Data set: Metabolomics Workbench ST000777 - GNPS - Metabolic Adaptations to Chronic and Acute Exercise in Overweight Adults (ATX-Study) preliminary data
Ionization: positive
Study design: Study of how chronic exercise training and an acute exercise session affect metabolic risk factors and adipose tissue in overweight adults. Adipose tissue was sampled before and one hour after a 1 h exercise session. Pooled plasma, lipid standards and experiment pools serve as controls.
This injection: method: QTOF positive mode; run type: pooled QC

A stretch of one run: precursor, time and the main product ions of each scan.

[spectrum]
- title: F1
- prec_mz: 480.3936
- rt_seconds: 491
                peak_mz  Relative intensity [%]
===============================================
                480.387                      72
                420.355                      15
                420.314                      47
                 89.118                      51
                 88.114                     100

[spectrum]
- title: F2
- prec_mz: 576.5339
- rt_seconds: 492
                peak_mz  Relative intensity [%]
===============================================
                576.530                     100
                559.389                      15
                559.364                       6
                447.259                       4
                277.218                       4
                277.210                       3
                165.088                       2
                102.130                       4

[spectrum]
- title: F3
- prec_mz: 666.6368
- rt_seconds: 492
                peak_mz  Relative intensity [%]
===============================================
                666.638                     100
                649.577                       1
                649.315                       1
                631.560                       6
                561.492                       8
                547.480                       1
                533.456                       1
                491.406                       1
                477.390                       1
                449.366                       1
                421.335                       1
                407.317                       4
                395.319                       4
                381.305                       2
                369.344                       2
                369.299                       5
                369.076                       1
                367.281                       1
                342.305                       1
                337.275                       3
                311.296                      23
                263.232                       1

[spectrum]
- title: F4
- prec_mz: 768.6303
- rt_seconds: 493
                peak_mz  Relative intensity [%]
===============================================
                683.531                      49
                653.548                       6
                627.525                      53
                579.534                      34
                549.504                      27
                549.480                      58
                530.432                      70
                523.400                      64
                512.421                      74
                497.387                      47
                497.376                      10
                495.366                     100
                469.374                      23
                469.348                      25
                184.071                      34

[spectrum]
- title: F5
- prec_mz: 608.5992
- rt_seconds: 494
                peak_mz  Relative intensity [%]
===============================================
                608.605                      11
                591.555                       3
                591.534                       3
                591.483                       5
                591.351                       4
                590.628                       6
                590.578                     100
                573.376                       5
                572.568                      11
                550.652                       5
                550.609                       7
                548.441                       2
                337.275                      46
                254.284                       7
                254.253                       3
                250.255                       9
                250.245                       5
                236.239                      22
                236.222                       4
                219.209                       4

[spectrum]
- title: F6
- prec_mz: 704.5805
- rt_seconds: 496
                peak_mz  Relative intensity [%]
===============================================
                704.578                     100
                687.550                      10
                669.528                       2
                619.530                       2
                599.499                      28
                571.465                       1
                525.468                       1
                519.431                       1
                487.382                       1
                433.328                       1
                409.331                      22
                407.315                      17
                405.301                      15
                317.252                       1
                289.249                       1
                265.248                       1
                263.237                       1
                261.225                       3
                247.240                       1
                243.208                       1
                135.116                       1
                107.089                       1

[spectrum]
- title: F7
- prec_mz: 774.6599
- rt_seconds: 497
                peak_mz  Relative intensity [%]
===============================================
                757.557                       8
                756.648                       5
                738.457                       5
                731.487                       7
                715.448                       8
                714.446                       5
                633.635                      11
                633.527                      13
                631.511                       6
                573.476                       9
                384.266                      22
                184.073                      46
                 88.113                     100

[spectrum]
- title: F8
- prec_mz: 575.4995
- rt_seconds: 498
                peak_mz  Relative intensity [%]
===============================================
                575.506                     100
                502.462                       4
                413.262                       3
                143.153                       2
                100.114                       2
                 59.063                       3

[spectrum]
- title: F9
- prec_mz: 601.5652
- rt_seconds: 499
                peak_mz  Relative intensity [%]
===============================================
                601.565                     100
                528.476                      18
                510.464                       1
                133.084                       1
                123.116                       1

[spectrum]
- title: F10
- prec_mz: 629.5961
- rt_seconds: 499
                peak_mz  Relative intensity [%]
===============================================
                556.513                       5
                552.510                       2
                524.475                     100
                523.472                      15
                496.445                       4
                412.349                       4
                384.317                      53
                383.315                      30
                356.288                      72
                355.283                      44
                211.205                       2

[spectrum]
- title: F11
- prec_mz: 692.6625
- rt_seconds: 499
                peak_mz  Relative intensity [%]
===============================================
                692.667                      88
                675.559                      31
                675.537                       6
                675.491                       8
                674.651                      11
                587.507                      95
                577.513                      15
                573.499                      23
                573.468                      12
                559.485                      15
                503.406                      22
                491.413                      17
                477.407                      13
                469.416                      11
                468.416                       8
                421.330                      32
                407.315                      95
                397.331                      31
                395.318                     100
                393.298                      15
                337.272                       7
                280.255                       8

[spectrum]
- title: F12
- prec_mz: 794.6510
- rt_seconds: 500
                peak_mz  Relative intensity [%]
===============================================
                794.654                     100
                777.622                       3
                759.683                       3
                745.607                       8
                741.623                       5
                633.498                       3
                605.551                       3
                577.506                       7
                575.506                      25
                523.399                       6
                521.443                       3
                521.383                      41
                503.410                       8
                497.379                      25
                495.445                       7
                495.376                       7
                493.407                       2
                264.268                       4
                185.116                       2
                184.073                       5
                132.138                       4
                 88.115                       2

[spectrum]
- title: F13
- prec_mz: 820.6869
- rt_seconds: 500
                peak_mz  Relative intensity [%]
===============================================
                803.639                       7
                785.638                       4
                771.610                      17
                762.599                       8
                601.519                      73
                575.509                       3
                547.475                       4
                523.399                      72
                521.384                     100
                491.379                       3
                489.352                       3
                430.246                       2
                185.117                       4

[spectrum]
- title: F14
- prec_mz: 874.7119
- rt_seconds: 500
                peak_mz  Relative intensity [%]
===============================================
                857.755                      13
                857.694                       4
                857.660                       4
                839.704                       6
                839.666                       4
                787.587                       4
                689.643                      11
                689.619                       4
                629.468                      13
                603.559                       6
                603.530                      22
                601.515                      88
                599.514                       8
                577.514                      79
                577.446                       5
                575.502                     100
                575.432                       6
                549.492                       7
                547.471                      15
                293.212                       5
                263.236                       4
                184.073                       4

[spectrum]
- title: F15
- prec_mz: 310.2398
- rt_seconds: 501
                peak_mz  Relative intensity [%]
===============================================
                310.241                     100
                293.217                      16
                293.173                      38
                181.086                      17
                117.023                      24
                101.064                      13
                 88.118                      13
                 88.112                      37
                 84.104                       3
                 73.031                       8

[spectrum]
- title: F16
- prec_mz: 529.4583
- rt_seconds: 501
                peak_mz  Relative intensity [%]
===============================================
                529.458                     100
                473.402                      10
                277.180                       3
                259.171                      27
                221.116                      25
                203.115                       1
                203.103                       5
                188.083                       2
                165.054                      18
                147.045                      13
                139.117                       1
                102.126                       2

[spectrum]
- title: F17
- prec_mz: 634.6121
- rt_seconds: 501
                peak_mz  Relative intensity [%]
===============================================
                634.615                      90
                617.413                      20
                616.626                      31
                616.596                     100
                616.568                       3
                598.593                      27
                598.564                       6
                586.610                       6
                546.445                      14
                524.480                      12
                377.252                       5
                363.282                       5
                356.279                      10
                280.265                       6
                262.258                      70
                250.252                       6
                245.230                       6
                102.132                       4
                 88.114                       6

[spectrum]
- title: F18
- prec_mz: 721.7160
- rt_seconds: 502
                peak_mz  Relative intensity [%]
===============================================
                721.716                      14
                661.516                      35
                661.481                      15
                606.551                      12
                604.620                       8
                604.595                      11
                604.577                       4
                580.539                     100
                579.524                      12
                451.222                      20
                377.237                       4
                323.222                       8
                321.214                      24
                264.268                       8
                 88.118                       4
                 59.063                      75

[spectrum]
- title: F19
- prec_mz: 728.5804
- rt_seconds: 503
                peak_mz  Relative intensity [%]
===============================================
                728.572                     100
                646.542                      20
                623.489                       5
                383.327                       5
                383.309                      14
                313.269                       3
                171.112                       4
                 88.109                       2

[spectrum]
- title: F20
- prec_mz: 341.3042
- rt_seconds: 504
                peak_mz  Relative intensity [%]
===============================================
                341.306                     100
                285.280                       4
                265.066                       3
                233.041                       2
                229.045                       4
                211.099                       1
                187.173                       4
                167.090                       3
                153.003                       1
                152.065                       2
                152.057                       1
                151.056                       1
                132.075                       1
                121.073                       3
                103.127                       2
                 91.058                       1
                 88.112                       5
                 83.087                       1
                 57.074                       3

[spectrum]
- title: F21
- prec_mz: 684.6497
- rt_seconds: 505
                peak_mz  Relative intensity [%]
===============================================
                684.646                     100
                666.645                      64
                580.559                       5
                580.521                      10
                579.520                      26
                578.517                       3
                523.462                       6
                495.412                       7
                493.413                       7
                467.392                       6
                411.323                      10
                386.331                      15
                385.332                       6
                384.374                      10
                384.317                       7
                383.302                       8
                300.287                      15
                268.262                       3
                264.288                       4
                250.252                       8
                147.072                       6
                 59.065                       4

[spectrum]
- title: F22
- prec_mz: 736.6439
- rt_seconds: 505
                peak_mz  Relative intensity [%]
===============================================
                736.634                     100
                701.573                      20
                701.516                       1
                683.537                       3
                676.508                       2
                676.485                      10
                676.414                       4
                651.530                       6
                631.622                       2
                449.289                       2
                431.278                       8
                413.276                       2
                345.203                       1
                336.194                       7
                184.073                       1
                178.998                       3
                100.115                      13
                 88.116                       5
                 83.089                       2
                 74.097                       6

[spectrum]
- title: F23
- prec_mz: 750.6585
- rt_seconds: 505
                peak_mz  Relative intensity [%]
===============================================
                750.656                     100
                547.480                       1
                547.460                       1
                523.462                       1
                519.440                       5
                491.404                       2
                425.317                       1
                 88.114                      45

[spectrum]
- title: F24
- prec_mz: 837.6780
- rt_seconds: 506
                peak_mz  Relative intensity [%]
===============================================
                837.675                     100
                778.609                      18
                777.475                       1
                717.455                       1
                654.615                      10
                652.540                       1
                 88.113                       1

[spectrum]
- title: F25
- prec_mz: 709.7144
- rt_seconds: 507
                peak_mz  Relative intensity [%]
===============================================
                709.714                     100
                707.308                      10
                692.596                       5
                664.458                       6
                627.539                       6
                622.591                       6
                621.486                      21
                604.602                      18
                604.543                      15
                594.558                       9
                547.460                       7
                520.416                      16
                492.406                       8
                465.389                       5
                453.301                       6
                412.342                       7
                411.341                       6
                410.337                      13
                408.315                      11
                327.231                       5
                 88.113                      40
                 59.064                       5

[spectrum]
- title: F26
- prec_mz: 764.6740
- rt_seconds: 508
                peak_mz  Relative intensity [%]
===============================================
                764.665                      94
                704.497                       2
                579.536                     100
                575.513                       4
                340.288                       2
                327.290                       3
                185.078                       3
                184.074                      12
                102.129                      56
                101.115                       3
                100.114                       5
                 88.114                       3

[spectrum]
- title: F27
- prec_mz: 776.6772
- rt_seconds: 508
                peak_mz  Relative intensity [%]
===============================================
                741.584                      16
                716.479                      49
                716.446                      57
                601.514                      17
                591.535                      16
                591.357                      16
                575.518                       9
                575.486                      13
                573.500                      17
                549.506                      16
                547.460                      10
                545.453                       9
                519.433                      12
                503.375                       6
                494.395                      15
                446.206                      19
                445.194                       9
                383.323                       7
                184.074                      40
                133.089                      10
                114.087                      10
                 88.114                     100

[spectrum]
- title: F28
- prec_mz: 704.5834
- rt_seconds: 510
                peak_mz  Relative intensity [%]
===============================================
                575.508                      20
                521.454                     100
                487.374                      59
                481.437                       9
                481.410                       7
                407.320                      23
                407.306                       8
                383.324                      20
                184.074                      15
                121.103                       5

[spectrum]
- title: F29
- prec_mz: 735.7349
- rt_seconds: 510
                peak_mz  Relative intensity [%]
===============================================
                735.727                     100
                718.596                       4
                648.624                       7
                647.518                       2
                647.496                       3
                630.614                      22
                431.311                       2
                262.249                       4
                184.073                       5
                 88.113                      27

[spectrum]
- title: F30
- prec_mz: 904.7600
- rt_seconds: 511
                peak_mz  Relative intensity [%]
===============================================
                904.754                     100
                887.764                       3
                869.717                      18
                851.713                       6
                844.580                       3
                769.602                       3
                745.614                       2
                631.486                       3
                615.497                       2
                613.500                       3
                613.473                       7
                605.541                       6
                603.540                       3
                603.515                       3
                589.476                       3
                587.466                       4
                577.514                       3
                575.503                      11
                517.405                       2
                505.388                       2
                489.356                       3
                277.222                       2

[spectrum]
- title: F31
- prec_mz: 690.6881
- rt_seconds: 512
                peak_mz  Relative intensity [%]
===============================================
                690.684                     100
                673.587                       7
                673.567                       2
                589.616                       7
                575.528                       4
                575.495                      12
                369.331                      31
                189.175                       4
                184.075                       5
                 59.062                      11

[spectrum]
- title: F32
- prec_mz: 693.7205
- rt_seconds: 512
                peak_mz  Relative intensity [%]
===============================================
                693.719                     100
                676.584                       1
                658.595                       2
                648.630                       1
                630.615                       2
                606.616                      10
                588.607                       2
                394.339                       1
                266.283                       2
                262.248                       1
                 88.113                      34

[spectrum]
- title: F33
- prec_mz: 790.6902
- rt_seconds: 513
                peak_mz  Relative intensity [%]
===============================================
                730.446                       3
                605.550                     100
                601.503                       3
                545.459                       3
                491.374                       6
                407.320                       4
                184.071                      21
                102.128                      52
                101.114                       3
                100.113                      14

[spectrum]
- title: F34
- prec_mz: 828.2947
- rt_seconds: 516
                peak_mz  Relative intensity [%]
===============================================
                828.297                     100
                811.618                       6
                768.503                      18
                687.646                       6
                687.624                       8
                571.422                       7
                407.194                       6
                243.087                       8
                201.036                       2
                184.075                       5
                149.137                       2
                 88.113                      27

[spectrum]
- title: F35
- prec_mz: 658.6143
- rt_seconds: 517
                peak_mz  Relative intensity [%]
===============================================
                593.384                       3
                497.450                       2
                469.415                       7
                468.413                       5
                467.398                       2
                441.382                     100
                440.381                      65
                439.379                      24
                413.351                       6
                412.346                       4
                384.314                       2
                184.179                       2
                183.175                       3

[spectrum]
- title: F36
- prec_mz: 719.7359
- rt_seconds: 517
                peak_mz  Relative intensity [%]
===============================================
                719.741                     100
                702.603                       3
                701.657                       5
                684.614                       2
                661.593                       2
                661.560                       2
                661.531                       7
                632.650                       4
                632.630                      10
                620.641                       5
                618.595                       1
                614.629                       2
                604.540                      15
                547.581                       1
                496.443                       3
                428.368                       2
                398.335                       2
                397.329                       3
                287.231                       1
                185.083                       3
                184.072                       5
                 88.114                      28

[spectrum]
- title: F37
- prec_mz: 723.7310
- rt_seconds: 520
                peak_mz  Relative intensity [%]
===============================================
                723.729                     100
                706.521                       8
                706.506                      17
                706.483                       2
                663.455                      29
                663.414                       2
                636.632                       2
                618.621                       5
                608.584                       6
                608.562                       4
                607.397                      11
                600.597                       4
                551.307                       4
                333.253                       3
                332.203                       2
                 88.113                      25
                 59.063                      26

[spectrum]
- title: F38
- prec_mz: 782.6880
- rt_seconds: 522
                peak_mz  Relative intensity [%]
===============================================
                765.648                      26
                765.608                      16
                747.612                       8
                723.479                      13
                599.514                       6
                599.492                      29
                597.499                      11
                593.510                      22
                579.520                      10
                577.505                       9
                565.508                      13
                565.476                      64
                537.449                     100
                523.478                      41
                509.420                      49
                495.447                      61
                485.360                       9
                467.425                       8
                467.409                      29
                437.365                       6
                263.229                       9
                184.072                      15

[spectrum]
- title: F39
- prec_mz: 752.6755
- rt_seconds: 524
                peak_mz  Relative intensity [%]
===============================================
                752.671                     100
                717.579                       2
                575.502                       1
                549.494                       3
                521.454                       8
                493.422                       3
                 88.113                      37

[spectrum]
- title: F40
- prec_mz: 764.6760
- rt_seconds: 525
                peak_mz  Relative intensity [%]
===============================================
                764.672                     100
                579.533                      60
                185.074                       1
                184.072                       4
                102.129                       5
                100.113                      15
                 88.114                       3

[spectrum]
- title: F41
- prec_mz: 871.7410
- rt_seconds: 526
                peak_mz  Relative intensity [%]
===============================================
                854.686                      41
                853.724                      77
                836.631                      29
                811.624                      46
                786.574                      14
                784.584                      17
                713.574                      41
                688.583                      13
                687.541                      10
                617.510                       9
                615.498                     100
                612.480                       9
                602.508                      27
                601.509                       9
                599.477                      21
                589.483                      56
                577.519                      63
                575.484                      30
                573.462                      24
                572.450                      18
                571.448                      12
                277.222                      23

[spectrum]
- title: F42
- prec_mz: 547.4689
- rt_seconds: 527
                peak_mz  Relative intensity [%]
===============================================
                547.469                     100
                 81.071                       2
                 57.075                       2

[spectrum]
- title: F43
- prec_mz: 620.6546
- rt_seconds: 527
                peak_mz  Relative intensity [%]
===============================================
                618.657                       2
                602.622                     100
                354.372                      24
                284.295                      13
                266.284                      70

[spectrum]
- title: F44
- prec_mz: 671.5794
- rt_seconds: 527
                peak_mz  Relative intensity [%]
===============================================
                671.587                     100
                583.512                       1
                577.527                       1
                555.497                       2
                482.429                       8
                481.436                       3
                481.420                       6
                471.416                       4
                454.397                      17
                453.397                       2
                443.360                       4
                437.362                       2
                429.368                       2
                426.376                       2
                415.341                       2
                412.372                       2
                412.350                       6
                411.356                       3
                411.341                       5
                409.330                       3
                397.342                       5
                383.318                       4

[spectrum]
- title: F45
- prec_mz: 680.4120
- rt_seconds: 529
                peak_mz  Relative intensity [%]
===============================================
                680.415                      17
                663.443                     100
                662.642                      19
                607.407                      12
                607.383                      25
                577.520                       4
                551.340                       9
                551.321                       8
                512.249                       8
                495.267                      53
                439.207                       6
                439.190                       6
                264.264                       6

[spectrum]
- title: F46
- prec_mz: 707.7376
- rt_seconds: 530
                peak_mz  Relative intensity [%]
===============================================
                707.733                      96
                705.375                       9
                690.593                       9
                630.542                      11
                620.629                      14
                608.640                       8
                603.534                      11
                578.517                       8
                547.482                       8
                524.472                     100
                523.482                      29
                523.463                      16
                521.434                      15
                519.436                      10
                491.404                      34
                461.352                      19
                440.371                      11
                434.331                      11
                411.343                      16
                410.327                       9
                409.332                      24
                 88.114                      28

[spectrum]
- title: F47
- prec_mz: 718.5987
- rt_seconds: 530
                peak_mz  Relative intensity [%]
===============================================
                603.533                      12
                603.504                       2
                575.502                       2
                519.422                       2
                501.402                      11
                495.438                     100
                473.376                      16
                445.317                      29
                184.074                      33
                161.135                      12

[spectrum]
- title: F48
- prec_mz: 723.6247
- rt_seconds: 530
                peak_mz  Relative intensity [%]
===============================================
                723.621                     100
                706.501                      11
                663.514                       1
                663.447                       6
                608.566                       2
                323.211                       1
                 59.063                      15

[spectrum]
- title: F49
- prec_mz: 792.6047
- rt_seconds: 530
                peak_mz  Relative intensity [%]
===============================================
                792.606                     100
                783.272                       2
                651.554                       2
                607.563                       9
                575.491                       3
                493.395                       3
                463.362                       3
                184.076                       5
                102.129                      29
                101.116                       6
                100.115                       6
                 88.112                       7

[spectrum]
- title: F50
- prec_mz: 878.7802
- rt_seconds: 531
                peak_mz  Relative intensity [%]
===============================================
                867.722                       3
                861.710                       8
                843.702                      10
                827.714                       6
                633.507                       3
                633.482                       4
                605.536                       3
                605.475                     100
                604.542                       3
                603.530                       3
                589.486                       4
                587.465                       4
                579.533                       4
                579.510                       4
                578.522                       4
                577.511                       6
                577.437                       3
                576.509                       3
                551.501                      20
                549.487                       8
                293.211                      12
                 88.114                       5

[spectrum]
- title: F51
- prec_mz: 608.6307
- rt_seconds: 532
                peak_mz  Relative intensity [%]
===============================================
                608.631                     100
                591.614                       3
                591.366                       2
                590.665                       2
                590.618                      25
                340.355                      16
                286.313                       6
                268.299                      27
                161.133                       1
                111.117                       1

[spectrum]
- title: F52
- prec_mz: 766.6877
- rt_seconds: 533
                peak_mz  Relative intensity [%]
===============================================
                766.679                     100
                749.541                       3
                707.518                       2
                706.542                       2
                706.499                       3
                581.548                       6
                581.532                      11
                580.522                       3
                579.546                       4
                577.530                       3
                577.498                       4
                549.499                       3
                521.454                       2
                507.448                       1
                493.428                       3
                493.390                       9
                467.388                       4
                467.369                       5
                184.073                       6
                102.129                      17
                100.114                       2
                 88.114                       5

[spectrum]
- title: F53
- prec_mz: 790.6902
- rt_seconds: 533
                peak_mz  Relative intensity [%]
===============================================
                790.688                     100
                788.147                       1
                788.066                       1
                773.621                       1
                730.556                       1
                730.433                       1
                605.547                       8
                604.530                       1
                576.515                       1
                436.356                       1
                412.355                       1
                409.332                       1
                184.072                       1
                100.112                      12
                 83.087                       1
                 55.058                       1

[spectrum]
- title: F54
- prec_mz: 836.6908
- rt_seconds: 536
                peak_mz  Relative intensity [%]
===============================================
                819.708                      32
                801.696                      80
                783.682                      16
                716.461                      11
                619.518                      16
                591.501                      41
                577.523                      41
                575.503                      26
                573.489                      25
                565.470                      19
                563.466                      63
                551.500                      13
                549.487                     100
                547.466                      17
                545.458                      43
                539.458                      11
                537.447                      41
                536.444                      11
                523.472                      52
                522.458                      10
                521.456                      23
                519.439                      11

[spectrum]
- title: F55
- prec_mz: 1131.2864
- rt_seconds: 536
                peak_mz  Relative intensity [%]
===============================================
               1131.297                     100
                740.566                       2
                739.588                       3
                519.145                       1
                504.118                       1
                446.119                       5
                445.122                      10
                430.093                       5
                429.090                       4
                372.106                       3
                371.104                      14
                356.069                       5
                355.070                      13
                342.027                       4
                341.025                       1
                341.008                       2
                297.089                       1
                282.057                       2
                281.053                       5
                266.999                       1
                223.065                       1

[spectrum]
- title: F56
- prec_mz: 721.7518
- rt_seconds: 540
                peak_mz  Relative intensity [%]
===============================================
                721.753                     100
                704.628                       1
                686.630                       1
                634.648                      12
                622.647                       1
                616.628                       2
                606.546                       1
                580.532                      12
                579.526                       2
                538.488                       2
                451.228                       2
                451.213                       1
                447.337                       1
                424.387                       3
                423.380                       2
                423.344                       1
                397.279                       2
                368.378                       1
                338.281                       2
                337.269                       2
                266.286                       1
                 88.113                      32

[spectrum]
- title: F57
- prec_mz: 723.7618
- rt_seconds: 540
                peak_mz  Relative intensity [%]
===============================================
                590.521                      38
                576.506                      23
                562.491                      27
                548.473                      42
                536.482                      21
                534.459                      52
                520.444                      72
                519.442                      25
                508.442                      30
                506.429                      92
                505.422                      43
                492.413                      35
                491.415                      21
                480.415                      22
                478.397                      34
                477.393                      22
                452.382                      34
                436.351                      23
                426.364                     100
                425.363                      75
                424.347                      33
                423.344                      24

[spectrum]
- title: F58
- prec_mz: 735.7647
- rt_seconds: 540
                peak_mz  Relative intensity [%]
===============================================
                718.604                      47
                602.520                     100
                601.519                      18
                576.505                      39
                574.489                      49
                550.491                      26
                548.475                      65
                547.473                      21
                546.461                      19
                520.442                      27
                518.427                      55
                517.424                      18
                490.398                      38
                489.393                      18
                462.363                      64
                461.362                      37
                440.381                      49
                439.375                      38
                438.364                      84
                437.364                      56
                436.351                      54
                435.346                      35

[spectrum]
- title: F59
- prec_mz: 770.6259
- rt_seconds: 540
                peak_mz  Relative intensity [%]
===============================================
                770.615                     100
                735.562                       1
                705.454                       2
                553.401                       2
                549.496                       2
                547.468                      35
                525.394                      10
                497.378                       1
                473.358                       9
                471.354                       1
                471.336                       1
                471.310                       2
                411.092                       2
                299.252                       2
                184.074                       8
                161.135                       1
                103.133                       1
                102.126                       3

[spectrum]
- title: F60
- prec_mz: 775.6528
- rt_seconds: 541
                peak_mz  Relative intensity [%]
===============================================
                775.648                     100
                757.580                       3
                716.453                       2
                715.494                       6
                715.453                      74
                690.579                      13
                690.549                       7
                689.553                       3
                577.510                       2
                554.475                       3
                490.386                       2
                445.201                      18
                389.179                       4
                297.091                       3
                296.101                       4
                221.082                       2
                207.030                       2
                 59.063                       7

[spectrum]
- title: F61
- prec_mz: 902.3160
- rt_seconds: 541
                peak_mz  Relative intensity [%]
===============================================
                902.312                      34
                885.697                      32
                885.338                      15
                867.730                     100
                771.617                      14
                629.476                      27
                629.449                      25
                605.470                      34
                603.525                      59
                603.469                      16
                602.518                      53
                601.517                      25
                589.501                      10
                587.511                      18
                587.475                      14
                585.475                      20
                577.514                      15
                575.507                      33
                575.488                      40
                349.238                      15
                 88.113                      25
                 59.062                      15

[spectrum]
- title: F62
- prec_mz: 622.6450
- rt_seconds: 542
                peak_mz  Relative intensity [%]
===============================================
                622.646                     100
                605.609                       2
                604.637                      29
                354.374                       4
                340.360                       7
                300.328                       3
                286.310                       2
                282.315                      10
                268.299                       9
                254.284                       2

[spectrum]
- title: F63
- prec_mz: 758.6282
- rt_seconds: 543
                peak_mz  Relative intensity [%]
===============================================
                758.625                     100
                741.598                      11
                741.581                       1
                723.597                       3
                698.570                       2
                689.573                      14
                575.504                      46
                535.476                       6
                535.457                       2
                513.399                       2
                485.359                      12
                461.363                       8
                461.348                       1
                429.098                       2
                411.342                       4
                313.280                       1
                184.073                      17
                149.095                       2
                121.104                       1
                 93.073                       2
                 88.112                       2
                 79.054                       1
